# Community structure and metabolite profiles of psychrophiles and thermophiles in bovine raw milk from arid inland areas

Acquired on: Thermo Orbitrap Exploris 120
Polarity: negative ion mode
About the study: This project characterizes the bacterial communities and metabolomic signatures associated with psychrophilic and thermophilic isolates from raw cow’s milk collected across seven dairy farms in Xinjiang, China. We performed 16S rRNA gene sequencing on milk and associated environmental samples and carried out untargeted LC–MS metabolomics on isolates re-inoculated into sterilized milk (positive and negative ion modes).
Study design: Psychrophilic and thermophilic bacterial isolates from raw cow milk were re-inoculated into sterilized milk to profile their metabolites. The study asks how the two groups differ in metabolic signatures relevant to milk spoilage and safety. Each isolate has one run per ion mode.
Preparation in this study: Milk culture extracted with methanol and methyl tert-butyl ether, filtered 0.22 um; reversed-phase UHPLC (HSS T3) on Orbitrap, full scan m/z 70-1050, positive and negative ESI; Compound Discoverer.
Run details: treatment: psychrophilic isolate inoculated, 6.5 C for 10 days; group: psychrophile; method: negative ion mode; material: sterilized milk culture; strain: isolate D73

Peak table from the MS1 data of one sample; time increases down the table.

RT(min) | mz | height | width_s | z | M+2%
0.75 | 321.0067 | 4.3e4 | 5 | - | -
0.75 | 212.9436 | 4.2e4 | 2 | - | -
0.75 | 172.8428 | 4.0e4 | 2 | - | -
0.75 | 150.8898 | 4.0e4 | 4 | - | -
0.75 | 316.9214 | 3.8e4 | 1 | - | -
0.75 | 227.9312 | 3.6e4 | 2 | - | -
0.75 | 157.8629 | 3.5e4 | 3 | - | -
0.75 | 345.8842 | 3.4e4 | 4 | - | -
0.75 | 118.8997 | 3.2e4 | 2 | - | -
0.75 | 156.8660 | 3.1e4 | 3 | - | -
0.75 | 260.9082 | 2.6e4 | 1 | - | -
0.75 | 193.8156 | 2.3e4 | 2 | - | -
0.76 | 231.9436 | 4.6e4 | 2 | - | -
0.76 | 389.8651 | 4.5e4 | 2 | - | -
0.76 | 232.0103 | 4.3e4 | 2 | - | -
0.76 | 229.9199 | 3.3e4 | 2 | - | -
0.76 | 348.1052 | 2.0e4 | 1 | - | -
0.76 | 347.9257 | 1.2e5 | 3 | - | -
0.76 | 178.8443 | 1.0e5 | 2 | - | -
0.76 | 180.8423 | 9.8e4 | 2 | - | -
0.76 | 800.2321 | 6.8e4 | 2 | - | -
0.76 | 171.9109 | 5.0e4 | 1 | - | -
0.76 | 485.1515 | 3.2e4 | 2 | - | -
0.76 | 702.2167 | 2.7e4 | 2 | - | -
0.76 | 252.9265 | 2.6e4 | 2 | - | -
0.77 | 890.2649 | 1.8e5 | 2 | 1 | -
0.77 | 455.0717 | 1.4e5 | 2 | - | -
0.77 | 197.9064 | 1.2e5 | 3 | - | -
0.77 | 421.0353 | 1.2e5 | 1 | - | -
0.77 | 115.9209 | 1.1e5 | 2 | - | -
0.77 | 423.0330 | 8.9e4 | 2 | - | -
0.77 | 159.9194 | 8.5e4 | 2 | - | -
0.77 | 491.1377 | 7.8e4 | 2 | - | -
0.77 | 213.9509 | 6.4e4 | 2 | - | -
0.77 | 246.9020 | 6.2e4 | 2 | - | -
0.77 | 163.9123 | 5.6e4 | 2 | - | -
0.77 | 201.8023 | 4.4e4 | 2 | - | -
0.77 | 601.1330 | 3.2e4 | 2 | - | -
0.77 | 653.0221 | 3.0e4 | 1 | - | -
0.77 | 621.0989 | 2.5e4 | 3 | - | -
0.77 | 651.1366 | 1.2e5 | 3 | - | -
0.77 | 437.0974 | 8.8e4 | 1 | - | -
0.77 | 489.0829 | 7.0e4 | 2 | - | -
0.77 | 199.9019 | 5.1e4 | 3 | - | -
0.77 | 349.9211 | 4.5e4 | 3 | - | -
0.77 | 134.0474 | 2.8e4 | 2 | - | -
0.78 | 908.2749 | 9.1e4 | 2 | - | -
0.78 | 508.0798 | 6.8e4 | 2 | - | -
0.78 | 124.0406 | 4.8e4 | 22 | - | -
0.78 | 127.0152 | 4.4e4 | 61 | - | -
0.78 | 873.2743 | 3.8e4 | 3 | - | -
0.78 | 711.2220 | 1.2e5 | 3 | - | -
0.78 | 783.2428 | 3.3e4 | 3 | - | -
0.78 | 343.8859 | 2.6e4 | 3 | - | -
0.79 | 466.1240 | 8.7e4 | 2 | - | -
0.79 | 187.0979 | 8.5e4 | 4 | - | -
0.79 | 219.8755 | 7.6e4 | 4 | - | -
0.79 | 130.0876 | 7.5e4 | 55 | - | -
0.79 | 503.1625 | 6.6e4 | 4 | - | -
0.79 | 171.8855 | 5.6e4 | 4 | - | -
0.79 | 881.2560 | 1.1e5 | 2 | - | -
0.79 | 701.1925 | 5.7e4 | 2 | - | -
0.79 | 181.0721 | 3.0e4 | 9 | - | -
0.80 | 255.8224 | 7.2e4 | 2 | - | -
0.80 | 439.0748 | 3.9e4 | 1 | - | -
0.80 | 479.1087 | 3.3e4 | 1 | - | -
0.80 | 439.0873 | 6.8e4 | 3 | - | -
0.80 | 781.2012 | 5.5e4 | 2 | - | -
0.80 | 883.2555 | 5.2e4 | 1 | - | -
0.80 | 312.0944 | 4.9e4 | 3 | - | -
0.80 | 903.2696 | 3.9e4 | 1 | - | -
0.80 | 220.8733 | 3.7e4 | 1 | - | -
0.80 | 208.9367 | 3.3e4 | 2 | - | -
0.80 | 143.0353 | 2.6e4 | 7 | - | -
0.81 | 729.2335 | 1.3e5 | 2 | 1 | -
0.81 | 441.0347 | 1.3e5 | 3 | 1 | -
0.81 | 192.8566 | 8.0e4 | 2 | - | -
0.81 | 115.0403 | 3.3e4 | 4 | - | -
0.81 | 200.9050 | 2.8e4 | 1 | - | -
0.81 | 191.9466 | 2.7e4 | 1 | - | -
0.81 | 183.0303 | 2.1e4 | 3 | - | -
0.81 | 683.2266 | 1.7e5 | 2 | 1 | -
0.81 | 190.8596 | 1.1e5 | 2 | - | -
0.81 | 156.9637 | 1.1e5 | 2 | - | -
0.81 | 537.0231 | 1.0e5 | 2 | - | -
0.81 | 185.0128 | 8.9e4 | 2 | - | -
0.81 | 126.9053 | 8.8e4 | 2 | - | -
0.81 | 272.9712 | 6.6e4 | 5 | - | -
0.81 | 435.0440 | 6.5e4 | 2 | - | -
0.81 | 266.0886 | 5.0e4 | 3 | - | -
0.81 | 437.0416 | 4.8e4 | 2 | - | -
0.81 | 804.1804 | 3.5e4 | 2 | - | -
0.81 | 533.1732 | 3.3e4 | 1 | - | -
0.81 | 457.0510 | 3.3e4 | 3 | - | -
0.81 | 777.1615 | 2.8e4 | 1 | - | -
0.81 | 488.1632 | 2.4e4 | 2 | - | -
0.81 | 505.1533 | 2.4e4 | 2 | - | -
0.81 | 394.9127 | 2.2e4 | 2 | - | -
0.81 | 144.0669 | 1.9e4 | 5 | - | -
0.81 | 239.0778 | 1.8e4 | 10 | - | -
0.82 | 462.0646 | 1.1e5 | 3 | - | -
0.82 | 171.0666 | 8.7e4 | 2 | - | -
0.82 | 464.0611 | 4.6e4 | 2 | - | -
0.82 | 482.0822 | 3.1e4 | 1 | - | -
0.82 | 143.9159 | 2.4e4 | 4 | - | -
0.82 | 271.2282 | 2.1e4 | 2 | - | -
0.82 | 329.0843 | 1.7e5 | 3 | - | -
0.82 | 445.0734 | 1.5e5 | 1 | - | -
0.82 | 472.0926 | 1.1e5 | 1 | - | -
0.82 | 445.1316 | 7.7e4 | 1 | - | -
0.82 | 242.0522 | 6.5e4 | 3 | - | -
0.82 | 235.9540 | 6.3e4 | 2 | - | -
0.82 | 119.9473 | 4.8e4 | 2 | - | -
0.82 | 540.0810 | 4.7e4 | 1 | - | -
0.82 | 402.0898 | 3.6e4 | 2 | - | -
0.82 | 447.0714 | 2.4e4 | 1 | - | -
0.83 | 523.0904 | 1.4e5 | 2 | - | -
0.83 | 477.0853 | 4.7e4 | 1 | - | -
0.83 | 418.1212 | 4.6e4 | 1 | - | -
0.83 | 513.0615 | 4.6e4 | 1 | - | -
0.83 | 215.0332 | 2.3e4 | 3 | - | -
0.83 | 313.9317 | 2.1e4 | 2 | - | -
0.83 | 352.1365 | 1.6e4 | 1 | - | -
0.83 | 258.0236 | 8.3e4 | 2 | - | -
0.83 | 613.0613 | 2.7e4 | 1 | - | -
0.83 | 117.0560 | 2.4e4 | 2 | - | -
0.83 | 256.0598 | 2.3e4 | 2 | - | -
0.83 | 119.0352 | 2.3e4 | 174 | - | -
0.83 | 591.0782 | 2.3e4 | 1 | - | -
0.83 | 333.9385 | 1.5e4 | 1 | - | -
0.83 | 121.9443 | 1.5e4 | 2 | - | -
0.84 | 190.9657 | 2.7e4 | 2 | - | -
0.84 | 697.0434 | 2.0e4 | 1 | - | -
0.84 | 148.9704 | 1.8e4 | 1 | - | -
0.84 | 306.9199 | 1.4e4 | 1 | - | -
0.84 | 129.9760 | 8.4e4 | 3 | - | -
0.84 | 272.8838 | 4.3e4 | 2 | - | -
0.84 | 401.1307 | 2.0e4 | 3 | - | -
0.84 | 196.9039 | 1.8e4 | 3 | - | -
0.84 | 192.9117 | 1.6e4 | 4 | - | -
0.84 | 196.9107 | 1.3e4 | 2 | - | -
0.84 | 412.8842 | 1.3e4 | 2 | - | -
0.85 | 116.9288 | 1.8e5 | 4 | - | -
0.85 | 528.8777 | 4.6e4 | 11 | - | -
0.85 | 460.8898 | 3.7e4 | 5 | - | -
0.85 | 392.9022 | 2.8e4 | 16 | - | -
0.85 | 568.8707 | 2.8e4 | 5 | - | -
0.85 | 566.8547 | 2.6e4 | 3 | 1 | -
0.85 | 102.9571 | 2.4e4 | 8 | - | -
0.85 | 500.8825 | 1.8e4 | 11 | - | -
0.85 | 462.9056 | 7.4e4 | 11 | - | -
0.85 | 394.9179 | 6.5e4 | 13 | - | -
0.85 | 326.9305 | 4.7e4 | 15 | - | -
0.85 | 634.8423 | 2.0e4 | 7 | 1 | -
0.85 | 740.8078 | 1.5e4 | 3 | 1 | -
0.85 | 600.8481 | 1.5e4 | 3 | - | -
0.85 | 674.8353 | 1.3e4 | 3 | - | -
0.85 | 672.8176 | 1.2e4 | 2 | - | -
0.86 | 170.9850 | 1.2e5 | 2 | - | -
0.86 | 100.9339 | 1.0e5 | 2 | - | -
0.86 | 702.8302 | 2.1e4 | 6 | - | -
0.86 | 532.8616 | 1.2e4 | 2 | - | -
0.86 | 547.8669 | 1.2e4 | 6 | - | -
0.87 | 530.8934 | 6.5e4 | 7 | - | -
0.87 | 596.8658 | 4.2e4 | 7 | 1 | -
0.87 | 664.8534 | 2.7e4 | 6 | - | -
0.87 | 636.8578 | 2.3e4 | 6 | - | -
0.87 | 666.8678 | 1.8e4 | 5 | - | -
0.87 | 548.8730 | 1.4e4 | 5 | - | -
0.87 | 808.7937 | 1.3e4 | 5 | - | -
0.87 | 186.1139 | 6.0e4 | 3 | - | -
0.87 | 137.0359 | 4.9e4 | 3 | - | -
0.87 | 154.9912 | 3.4e4 | 3 | - | -
0.87 | 598.8812 | 3.4e4 | 7 | - | -
0.87 | 300.9996 | 2.2e4 | 3 | - | -
0.87 | 732.8407 | 1.8e4 | 5 | - | -
0.87 | 704.8453 | 1.7e4 | 6 | - | -
0.87 | 126.9963 | 1.5e4 | 3 | - | -
0.87 | 161.0248 | 1.5e4 | 2 | - | -
0.87 | 273.0654 | 1.4e4 | 2 | - | -
0.88 | 210.9777 | 6.6e4 | 2 | - | -
0.88 | 371.1201 | 4.5e4 | 3 | 1 | -
0.88 | 292.0390 | 3.3e4 | 2 | - | -
0.88 | 130.9989 | 2.2e4 | 3 | - | -
0.88 | 229.0392 | 2.1e4 | 3 | - | -
0.88 | 466.0290 | 2.0e4 | 3 | - | -
0.88 | 694.8640 | 1.8e4 | 5 | - | -
0.88 | 649.8475 | 1.7e4 | 3 | 1 | -
0.88 | 215.1291 | 1.4e4 | 2 | - | -
0.88 | 492.9170 | 3.6e4 | 6 | - | -
0.88 | 626.8764 | 3.2e4 | 6 | - | -
0.88 | 187.9554 | 2.1e4 | 3 | - | -
0.88 | 529.8845 | 1.6e4 | 4 | - | -
0.88 | 160.9358 | 1.6e4 | 5 | - | -
0.88 | 328.9461 | 1.4e4 | 3 | - | -
0.88 | 250.9365 | 1.4e4 | 2 | - | -
0.88 | 854.7786 | 1.2e4 | 7 | - | -
0.88 | 131.0716 | 1.2e4 | 5 | - | -
0.89 | 134.0475 | 3.9e4 | 4 | - | -
0.89 | 400.9100 | 2.6e4 | 6 | - | -
0.89 | 132.9238 | 1.8e4 | 4 | - | -
0.89 | 786.7931 | 1.8e4 | 7 | - | -
0.89 | 562.8719 | 1.5e4 | 5 | - | -
0.89 | 615.8549 | 1.2e4 | 4 | - | -
0.89 | 838.8052 | 1.2e4 | 4 | - | -
0.89 | 354.9252 | 1.3e5 | 13 | - | -
0.89 | 286.9378 | 9.2e4 | 15 | - | -
0.89 | 424.9288 | 7.8e4 | 6 | 1 | -
0.89 | 144.9237 | 6.2e4 | 5 | - | -
0.89 | 452.9235 | 5.5e4 | 5 | - | -
0.89 | 258.9428 | 2.3e4 | 17 | - | -
0.89 | 138.0563 | 2.1e4 | 3 | - | -
0.89 | 226.0396 | 1.7e4 | 3 | - | -
0.89 | 623.8412 | 1.6e4 | 4 | 1 | -
0.89 | 582.8676 | 1.3e4 | 4 | - | -
0.89 | 588.8993 | 1.2e4 | 5 | - | -
0.89 | 742.8220 | 1.2e4 | 6 | - | -
0.90 | 288.9535 | 1.9e5 | 5 | 1 | -
0.90 | 490.9006 | 1.2e5 | 7 | 1 | -
0.90 | 356.9409 | 1.2e5 | 6 | 1 | -
0.90 | 384.9359 | 1.2e5 | 5 | 1 | -
0.90 | 220.9659 | 1.0e5 | 5 | - | -
0.90 | 422.9129 | 1.0e5 | 11 | - | -
0.90 | 218.9502 | 9.4e4 | 7 | - | -
0.90 | 558.8884 | 7.7e4 | 6 | 1 | -
0.90 | 130.9445 | 4.2e4 | 3 | - | -
0.90 | 440.9028 | 3.6e4 | 7 | - | -
0.90 | 101.9340 | 3.5e4 | 4 | - | -
0.90 | 372.9149 | 3.4e4 | 10 | - | -
0.90 | 115.9210 | 2.2e4 | 4 | - | -
0.90 | 468.8974 | 2.1e4 | 6 | - | -
0.90 | 642.8526 | 1.9e4 | 6 | - | -
0.90 | 682.8423 | 1.5e4 | 7 | - | -
0.90 | 130.9579 | 1.3e4 | 6 | - | -
0.90 | 748.8150 | 1.3e4 | 7 | - | -
0.90 | 509.8895 | 1.3e4 | 5 | - | -
0.90 | 643.8360 | 1.3e4 | 6 | - | -
0.90 | 173.0095 | 1.2e4 | 3 | - | -
0.90 | 571.8666 | 1.2e4 | 4 | - | -
0.90 | 574.8632 | 4.3e4 | 8 | - | -
0.90 | 546.8682 | 3.9e4 | 10 | - | -
0.90 | 264.9349 | 3.4e4 | 5 | - | -
0.90 | 520.9114 | 3.1e4 | 6 | - | -
0.90 | 137.0247 | 2.5e4 | 19 | - | -
0.90 | 718.8050 | 1.7e4 | 8 | - | -
0.90 | 166.0512 | 1.6e4 | 4 | - | -
0.90 | 770.8179 | 1.5e4 | 6 | - | -
0.90 | 236.9399 | 1.4e4 | 6 | - | -
0.90 | 720.8184 | 1.3e4 | 6 | - | -
0.90 | 536.8863 | 1.3e4 | 6 | - | -
0.91 | 152.9784 | 6.4e4 | 6 | - | -
0.91 | 332.9225 | 4.3e4 | 4 | - | -
0.91 | 304.9275 | 3.3e4 | 7 | - | -
0.91 | 183.0302 | 1.5e4 | 4 | - | -
0.91 | 190.9553 | 1.4e4 | 11 | - | -
0.91 | 581.8600 | 1.3e4 | 5 | - | -
0.91 | 128.9598 | 1.5e5 | 7 | - | -
0.91 | 146.9662 | 9.0e4 | 5 | - | -
0.91 | 404.1052 | 2.7e4 | 3 | - | -
0.91 | 287.0891 | 2.3e4 | 4 | - | -
0.91 | 614.8557 | 2.0e4 | 10 | - | -
0.91 | 680.8295 | 2.0e4 | 10 | - | -
0.91 | 508.8918 | 1.3e4 | 9 | - | -
0.92 | 506.8746 | 5.9e4 | 11 | - | -
0.92 | 234.9242 | 3.5e4 | 10 | - | -
0.92 | 112.9816 | 3.0e4 | 4 | - | -
0.92 | 241.0834 | 2.3e4 | 4 | - | -
0.92 | 164.0356 | 1.6e4 | 5 | - | -
0.92 | 608.8353 | 1.2e4 | 7 | - | -
0.92 | 302.9119 | 3.7e4 | 14 | - | -
0.93 | 438.8869 | 4.8e4 | 12 | - | -
0.94 | 370.8992 | 4.2e4 | 13 | - | -
0.94 | 562.8421 | 1.3e4 | 11 | - | -
0.94 | 612.8404 | 2.8e4 | 10 | - | -
0.94 | 650.8171 | 2.0e4 | 10 | - | -
0.94 | 758.7959 | 1.3e4 | 8 | - | -
0.95 | 410.8919 | 3.9e4 | 12 | - | -
0.95 | 128.9808 | 1.5e4 | 9 | - | -
0.96 | 544.8519 | 3.5e4 | 11 | 1 | -
0.96 | 522.8471 | 1.8e4 | 9 | - | -
0.97 | 274.9169 | 1.4e4 | 9 | - | -
0.97 | 478.8798 | 3.9e4 | 12 | 1 | -
0.97 | 516.8571 | 1.7e4 | 9 | - | -
0.97 | 666.7917 | 1.2e4 | 6 | - | -
0.98 | 476.8640 | 2.7e4 | 9 | - | -
0.98 | 584.8450 | 2.1e4 | 10 | - | -
0.98 | 582.8290 | 2.0e4 | 9 | - | -
0.98 | 652.8317 | 1.4e4 | 11 | - | -
0.98 | 688.7927 | 1.2e4 | 9 | - | -
0.98 | 342.9042 | 2.5e4 | 12 | - | -
0.98 | 454.8606 | 1.6e4 | 10 | - | -
0.98 | 494.8541 | 1.5e4 | 9 | 1 | -
0.99 | 386.8733 | 1.3e4 | 10 | - | -
0.99 | 408.8764 | 1.9e4 | 10 | - | -
1.00 | 145.0986 | 1.3e4 | 17 | - | -
1.01 | 324.9149 | 1.5e4 | 10 | - | -
1.01 | 560.8243 | 1.3e4 | 9 | - | -
1.07 | 552.8711 | 1.5e4 | 13 | - | -
1.08 | 117.9289 | 8.3e4 | 9 | - | -
1.08 | 258.0237 | 3.8e4 | 14 | - | -
1.10 | 173.0557 | 1.3e4 | 2 | - | -
1.10 | 112.0043 | 1.9e4 | 4 | - | -
1.10 | 484.8835 | 1.8e4 | 15 | - | -
1.10 | 194.8971 | 1.6e4 | 7 | - | -
1.11 | 132.9238 | 2.1e4 | 4 | - | -
1.11 | 194.9178 | 1.6e4 | 4 | - | -
1.11 | 278.9309 | 1.5e4 | 26 | - | -
1.11 | 151.0265 | 1.4e4 | 2 | - | -
1.12 | 125.0247 | 4.5e4 | 2 | - | -
1.12 | 137.0360 | 3.3e4 | 2 | - | -
1.12 | 325.1177 | 2.1e4 | 2 | - | -
1.12 | 352.1368 | 1.8e4 | 2 | - | -
1.12 | 289.1410 | 1.6e4 | 3 | - | -
1.12 | 298.9841 | 1.4e4 | 3 | - | -
1.12 | 155.0466 | 1.3e4 | 7 | - | -
1.13 | 187.0616 | 1.1e5 | 85 | 1 | -
1.13 | 300.9998 | 5.8e4 | 3 | 1 | -
1.13 | 134.0476 | 4.5e4 | 3 | - | -
1.13 | 273.0656 | 3.8e4 | 2 | - | -
1.13 | 173.0822 | 2.5e4 | 3 | - | -
1.13 | 179.0353 | 2.5e4 | 3 | - | -
1.13 | 312.0957 | 2.4e4 | 3 | - | -
1.13 | 243.0628 | 2.3e4 | 3 | - | -
1.13 | 229.0582 | 2.2e4 | 2 | - | -
1.13 | 226.0397 | 2.1e4 | 2 | - | -
1.13 | 201.0772 | 1.7e4 | 2 | - | -
1.13 | 130.9989 | 1.7e4 | 2 | - | -
1.13 | 131.0716 | 1.5e4 | 3 | - | -
1.13 | 286.0397 | 1.5e4 | 2 | - | -
1.13 | 152.0357 | 1.5e4 | 3 | - | -
1.13 | 218.1038 | 1.5e4 | 2 | - | -
1.13 | 166.0513 | 1.3e4 | 6 | - | -
1.13 | 232.0834 | 1.3e4 | 2 | - | -
1.13 | 266.0899 | 1.2e4 | 2 | - | -
1.13 | 227.0932 | 1.2e4 | 3 | - | -
1.14 | 161.0248 | 1.7e5 | 2 | 1 | -
1.14 | 129.0560 | 1.4e5 | 23 | - | -
1.14 | 205.0146 | 1.4e5 | 2 | 1 | -
1.14 | 317.0919 | 3.2e4 | 2 | - | -
1.14 | 371.1203 | 3.1e4 | 2 | - | -
1.14 | 171.0667 | 3.1e4 | 3 | - | -
1.14 | 201.1136 | 3.0e4 | 3 | - | -
1.14 | 183.0303 | 2.5e4 | 6 | - | -
1.14 | 180.0163 | 2.5e4 | 2 | - | -
1.14 | 198.0047 | 2.4e4 | 2 | - | -
1.14 | 270.0659 | 2.3e4 | 2 | - | -
1.14 | 209.0459 | 1.8e4 | 2 | - | -
1.14 | 182.0099 | 1.7e4 | 3 | - | -
1.14 | 229.0394 | 1.7e4 | 2 | - | -
1.14 | 203.0929 | 1.5e4 | 2 | - | -
1.14 | 257.0785 | 1.5e4 | 2 | - | -
1.14 | 400.1988 | 1.4e4 | 2 | - | -
1.14 | 154.9990 | 1.3e4 | 3 | - | -
1.14 | 215.0931 | 1.2e4 | 3 | - | -
1.14 | 300.1824 | 5.2e4 | 3 | 1 | -
1.14 | 172.0984 | 1.4e4 | 3 | - | -
1.14 | 199.0980 | 1.2e4 | 9 | - | -
1.15 | 134.8950 | 8.9e4 | 97 | - | -
1.15 | 111.0203 | 5.5e4 | 14 | - | -
1.15 | 287.0892 | 1.4e4 | 4 | - | -
1.16 | 117.9290 | 1.1e5 | 2 | - | -
1.16 | 206.0133 | 4.1e4 | 2 | - | -
1.16 | 241.0835 | 1.4e4 | 4 | - | -
1.16 | 126.0311 | 1.2e4 | 3 | - | -
1.16 | 194.9160 | 2.8e4 | 4 | - | -
1.17 | 241.0334 | 3.3e4 | 31 | - | -
1.17 | 225.0174 | 9.5e4 | 3 | 1 | -
1.17 | 141.0196 | 1.3e4 | 27 | - | -
1.17 | 214.9885 | 1.2e4 | 3 | - | -
1.18 | 396.8918 | 1.3e4 | 15 | - | -
1.19 | 199.0073 | 3.6e4 | 3 | - | -
1.19 | 416.8963 | 1.6e4 | 17 | - | -
1.19 | 157.0873 | 1.3e4 | 9 | - | -
1.20 | 101.0247 | 9.6e4 | 7 | - | -
1.20 | 405.0035 | 1.6e4 | 16 | - | -
1.20 | 165.0410 | 1.5e4 | 25 | - | -
1.20 | 140.9862 | 1.3e4 | 2 | - | -
1.21 | 350.9239 | 1.4e4 | 17 | - | -
1.21 | 232.9252 | 4.8e4 | 52 | - | -
1.22 | 361.1178 | 2.7e4 | 3 | - | -
1.22 | 362.9415 | 2.2e4 | 18 | - | -
1.22 | 446.9063 | 2.0e4 | 17 | - | -
1.23 | 173.9578 | 3.6e4 | 58 | - | -
1.23 | 430.9292 | 1.2e4 | 17 | - | -
1.23 | 194.9168 | 3.3e4 | 7 | - | -
1.23 | 294.9540 | 1.8e4 | 21 | - | -
1.24 | 378.9189 | 3.1e4 | 22 | - | -
1.25 | 126.0311 | 1.2e4 | 3 | - | -
1.26 | 226.9664 | 2.6e4 | 40 | - | -
1.26 | 215.1292 | 1.3e4 | 8 | - | -
1.27 | 173.0359 | 1.2e4 | 7 | - | -
1.27 | 111.0203 | 6.1e4 | 11 | - | -
1.27 | 328.9045 | 1.4e4 | 18 | - | -
1.27 | 133.0146 | 1.3e4 | 52 | - | -
1.29 | 194.9175 | 2.7e4 | 6 | - | -
1.29 | 310.9317 | 3.0e4 | 28 | - | -
1.31 | 126.0311 | 1.3e4 | 3 | - | -
1.31 | 227.0931 | 1.2e4 | 5 | - | -
1.32 | 116.9235 | 1.3e4 | 6 | - | -
1.33 | 117.9290 | 1.5e5 | 11 | - | -
